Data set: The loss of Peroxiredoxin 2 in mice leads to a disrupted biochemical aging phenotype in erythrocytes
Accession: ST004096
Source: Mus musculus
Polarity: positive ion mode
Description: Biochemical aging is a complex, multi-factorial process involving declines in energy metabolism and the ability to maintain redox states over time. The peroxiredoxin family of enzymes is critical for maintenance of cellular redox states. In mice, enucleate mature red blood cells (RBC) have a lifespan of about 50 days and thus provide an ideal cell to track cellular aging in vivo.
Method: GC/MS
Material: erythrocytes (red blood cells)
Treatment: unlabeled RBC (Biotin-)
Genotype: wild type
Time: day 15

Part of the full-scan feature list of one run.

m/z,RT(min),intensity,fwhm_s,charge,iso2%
243.2,10.80,6.6e4,2,-,-
206.2,10.82,6.2e4,2,-,-
208.3,10.83,9.9e4,3,-,-
218.1,10.83,1.0e5,1,1,-
96.1,10.83,8.9e4,5,-,-
132.6,10.87,6.2e4,2,-,-
117.1,10.88,6.2e4,2,-,-
116.8,10.89,7.1e4,3,-,-
73.6,10.95,1.3e5,1,-,-
77.0,10.95,7.5e4,2,-,-
191.1,10.95,8.0e4,1,-,-
299.2,10.95,7.3e4,2,-,-
149.1,10.97,1.2e5,2,-,-
148.2,10.97,8.1e4,3,-,-
209.1,10.98,9.2e4,4,-,-
206.1,10.99,7.9e4,2,-,-
131.1,11.00,6.1e4,1,-,-
281.1,11.01,1.1e5,2,-,-
146.5,11.02,8.1e4,2,-,-
72.2,11.02,8.7e4,4,-,-
77.1,11.02,8.6e4,2,-,-
132.8,11.04,7.4e4,1,-,-
86.2,11.05,7.6e4,1,-,-
146.9,11.06,2.2e5,3,-,-
74.0,11.06,6.2e4,2,-,-
299.0,11.09,9.6e4,1,-,-
221.2,11.10,6.6e4,2,-,-
69.0,11.11,7.0e4,2,-,-
133.0,11.12,9.9e4,2,-,-
206.3,11.12,8.6e4,4,-,-
318.3,11.16,6.9e4,2,-,-
146.2,11.16,8.2e4,4,-,-
191.1,11.17,1.2e5,1,-,-
148.1,11.17,6.8e4,3,-,-
177.2,11.17,6.5e4,1,-,-
149.1,11.17,7.3e4,2,-,-
76.9,11.19,6.2e4,1,-,-
133.0,11.20,7.6e4,5,-,-
72.4,11.22,8.1e4,2,-,-
208.9,11.22,6.8e4,2,-,-
299.2,11.24,6.4e4,2,-,-
193.1,11.26,6.6e4,2,-,-
177.1,11.26,6.5e4,2,-,-
190.8,11.26,7.6e4,2,-,-
221.2,11.27,7.2e4,1,-,-
281.1,11.27,1.1e5,4,-,-
298.9,11.28,6.6e4,3,-,-
95.4,11.28,6.8e4,1,-,-
206.5,11.31,1.1e5,2,-,-
86.0,11.31,8.5e4,2,-,-
209.2,11.32,1.0e5,3,-,-
299.2,11.35,7.1e4,1,-,-
314.2,11.36,2.2e5,2,1,-
128.0,11.36,6.3e4,2,-,-
74.2,11.36,2.8e5,2,-,-
146.0,11.36,1.5e5,1,-,-
133.1,11.36,1.2e5,2,-,-
67.1,11.36,1.1e5,1,-,-
86.2,11.36,9.6e4,1,-,-
56.1,11.36,9.5e4,1,-,-
71.2,11.36,9.3e4,2,-,-
66.2,11.36,7.9e4,2,-,-
68.6,11.36,7.3e4,2,-,-
311.2,11.36,6.6e4,2,-,-
115.1,11.36,6.5e4,1,-,-
131.1,11.37,2.4e5,1,-,-
69.1,11.37,2.2e5,1,-,-
57.1,11.37,2.1e5,1,-,-
130.3,11.37,1.6e5,2,-,-
95.1,11.37,8.8e4,2,-,-
54.3,11.37,8.1e4,1,-,-
312.0,11.37,7.8e4,2,-,-
81.1,11.37,7.3e4,1,-,-
285.4,11.37,6.9e4,1,-,-
61.1,11.37,6.4e4,1,-,-
269.3,11.37,6.2e4,2,1,22
299.2,11.37,7.7e4,3,-,-
72.0,11.42,6.8e4,2,-,-
149.4,11.42,6.2e4,2,-,-
280.9,11.43,6.9e4,3,-,-
281.2,11.44,1.0e5,4,-,-
66.0,11.45,6.1e4,1,-,-
75.5,11.49,6.4e4,2,-,-
206.4,11.50,7.7e4,1,-,-
209.1,11.51,8.6e4,6,1,-
55.2,11.52,6.6e4,1,-,-
146.3,11.54,1.1e5,4,-,-
204.2,11.54,2.3e5,1,-,-
190.3,11.54,1.3e5,1,-,-
319.2,11.54,1.2e5,1,-,-
205.0,11.54,1.0e5,1,-,-
216.3,11.54,8.7e4,1,-,-
320.4,11.54,7.6e4,1,-,-
131.1,11.54,6.1e4,2,-,-
318.2,11.55,3.1e5,1,-,-
148.1,11.55,1.4e5,1,-,-
265.3,11.55,1.2e5,1,-,-
133.2,11.55,9.8e4,2,-,-
304.2,11.55,8.2e4,2,-,-
149.2,11.55,8.1e4,2,-,-
72.6,11.55,3.0e5,3,-,-
221.1,11.55,6.9e4,2,-,-
299.1,11.56,9.4e4,2,-,-
206.7,11.58,1.4e5,2,-,-
281.2,11.60,1.1e5,2,-,-
206.6,11.62,1.3e5,2,-,-
85.1,11.62,1.1e5,2,-,-
55.1,11.62,3.1e5,1,-,-
104.1,11.62,2.6e5,1,-,-
71.1,11.62,2.5e5,1,-,-
90.1,11.62,1.9e5,1,-,-
119.0,11.62,1.7e5,1,-,-
77.1,11.62,1.6e5,2,-,-
69.1,11.62,1.6e5,2,-,-
117.0,11.62,1.3e5,1,-,-
79.1,11.62,1.2e5,1,-,-
56.1,11.62,1.1e5,1,-,-
70.2,11.62,1.1e5,2,-,-
106.2,11.62,1.1e5,1,1,13
273.1,11.62,9.7e4,2,-,-
78.1,11.63,1.6e5,1,-,-
89.1,11.63,1.4e5,1,-,-
65.1,11.63,1.3e5,1,-,-
120.1,11.63,1.1e5,1,-,-
51.1,11.63,8.5e4,1,-,-
54.2,11.63,7.5e4,1,-,-
132.0,11.63,6.8e4,2,-,-
83.2,11.63,6.6e4,1,-,-
191.1,11.63,6.2e4,4,-,-
299.1,11.63,1.3e5,2,-,-
96.1,11.63,8.1e4,1,-,-
131.2,11.63,6.3e4,2,-,-
206.3,11.65,9.7e4,2,-,-
72.6,11.71,1.0e5,1,-,-
281.3,11.72,6.8e4,2,-,-
221.3,11.72,7.9e4,1,-,-
72.3,11.73,6.5e4,1,-,-
76.1,11.74,6.2e4,1,-,-
209.4,11.75,6.3e4,2,-,-
147.9,11.77,7.4e4,3,-,-
282.0,11.78,8.3e4,1,-,-
117.1,11.78,7.3e4,1,-,-
76.7,11.79,8.3e4,2,-,-
281.3,11.80,7.9e4,1,-,-
191.0,11.81,8.0e4,2,-,-
206.2,11.81,6.9e4,4,-,-
327.2,11.83,9.7e4,1,1,-
211.0,11.83,6.4e4,2,1,-
192.3,11.85,6.6e4,1,-,-
209.1,11.85,7.5e4,6,-,-
149.0,11.88,6.9e4,2,-,-
267.2,11.88,6.2e4,1,-,-
96.2,11.88,7.9e4,1,-,-
132.3,11.91,7.4e4,1,-,-
369.3,11.93,1.7e5,2,-,-
191.0,11.93,9.7e4,3,-,-
285.2,11.93,9.4e4,1,-,-
295.0,11.93,7.3e4,2,-,-
315.1,11.93,3.2e5,1,-,-
298.1,11.93,2.0e5,2,-,-
133.2,11.93,1.6e5,1,-,-
74.0,11.93,1.5e5,2,-,-
209.1,11.93,1.1e5,2,-,-
225.2,11.93,1.1e5,1,-,-
341.1,11.93,1.0e5,1,-,-
227.1,11.93,1.0e5,2,1,-
217.0,11.93,1.0e5,1,-,-
314.1,11.93,9.9e4,2,-,-
129.0,11.93,9.3e4,1,-,-
253.2,11.93,8.3e4,1,1,-
93.0,11.93,8.2e4,3,-,-
385.1,11.93,8.0e4,1,-,-
148.2,11.93,7.6e4,4,-,-
195.1,11.93,7.6e4,1,-,-
193.1,11.93,7.5e4,2,-,-
135.2,11.93,6.8e4,2,-,-
295.2,11.93,6.6e4,2,-,-
296.2,11.93,6.4e4,2,-,-
77.2,11.93,8.2e4,4,-,-
191.2,11.93,7.8e4,3,-,-
369.1,11.93,6.8e4,2,-,-
134.2,11.93,6.4e4,2,-,-
72.5,11.94,1.9e5,2,-,-
56.1,11.96,8.4e4,1,-,-
206.2,11.98,7.0e4,3,-,-
281.3,11.99,7.8e4,1,-,-
146.4,11.99,1.1e5,3,-,-
300.1,12.01,7.7e4,3,-,-
227.2,12.01,1.2e5,1,1,11
315.1,12.01,9.3e4,1,-,-
299.1,12.02,2.6e5,2,1,17
74.2,12.02,1.2e5,1,-,-
211.2,12.02,1.2e5,1,1,-
133.1,12.02,1.0e5,1,-,-
243.1,12.02,9.3e4,1,-,-
342.1,12.02,8.8e4,2,-,-
271.2,12.02,6.3e4,2,-,-
191.2,12.02,9.0e4,2,-,-
148.2,12.02,7.3e4,6,-,-
206.1,12.03,7.2e4,2,-,-
